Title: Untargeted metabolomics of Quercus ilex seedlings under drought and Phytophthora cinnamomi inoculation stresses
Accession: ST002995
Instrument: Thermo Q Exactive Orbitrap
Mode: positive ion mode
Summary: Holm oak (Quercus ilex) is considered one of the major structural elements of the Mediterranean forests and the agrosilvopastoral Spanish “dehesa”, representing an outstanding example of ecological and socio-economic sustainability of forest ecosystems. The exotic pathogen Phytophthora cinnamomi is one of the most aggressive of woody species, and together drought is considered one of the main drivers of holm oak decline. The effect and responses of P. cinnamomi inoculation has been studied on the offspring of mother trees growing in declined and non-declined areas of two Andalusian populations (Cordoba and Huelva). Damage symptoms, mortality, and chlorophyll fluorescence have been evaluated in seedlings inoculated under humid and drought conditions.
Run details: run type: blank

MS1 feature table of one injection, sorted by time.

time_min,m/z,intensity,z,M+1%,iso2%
9.47,350.2537,6.4e5,-,-,-
9.47,299.2191,2.0e5,-,-,-
9.47,177.9573,2.0e5,-,-,-
9.48,295.1877,2.8e5,-,-,-
9.48,119.9816,2.9e5,-,-,-
9.48,415.3025,2.7e5,-,-,-
9.48,369.1095,2.3e5,-,-,-
9.48,115.0387,2.0e5,-,-,-
9.48,133.0395,1.9e5,-,-,-
9.48,351.0899,1.9e5,-,-,-
9.49,307.2604,2.0e5,-,-,-
9.49,265.2134,3.5e5,-,-,-
9.49,277.2133,2.2e5,-,-,-
9.50,291.2291,7.5e5,-,-,-
9.50,269.2472,3.0e5,-,-,-
9.50,91.0536,6.9e5,-,-,-
9.50,197.0417,2.2e5,-,-,-
9.50,233.1465,1.9e5,-,-,-
9.51,152.0081,3.2e5,-,-,-
9.51,459.3286,2.1e5,-,-,-
9.51,223.0935,2.0e5,-,-,-
9.51,171.0986,2.4e5,-,-,-
9.52,291.1926,3.8e5,-,-,-
9.52,278.9228,2.0e5,-,-,-
9.53,647.2609,1.9e6,1,43,-
9.53,344.1853,1.6e6,1,22,-
9.53,397.0953,1.4e6,1,22,-
9.53,358.2007,1.4e6,1,26,-
9.53,374.3257,5.0e5,-,-,-
9.53,403.1122,4.3e5,-,-,-
9.53,374.1955,3.3e5,-,-,-
9.53,330.1698,3.2e5,-,-,-
9.53,204.9568,2.0e5,-,-,-
9.53,372.2165,1.5e6,1,27,-
9.53,267.1715,5.6e5,-,-,-
9.53,227.2001,2.7e5,-,-,-
9.53,111.0802,2.3e5,-,-,-
9.53,239.0699,2.2e5,-,-,-
9.54,116.9814,7.6e5,-,-,-
9.54,349.2706,4.9e5,-,-,-
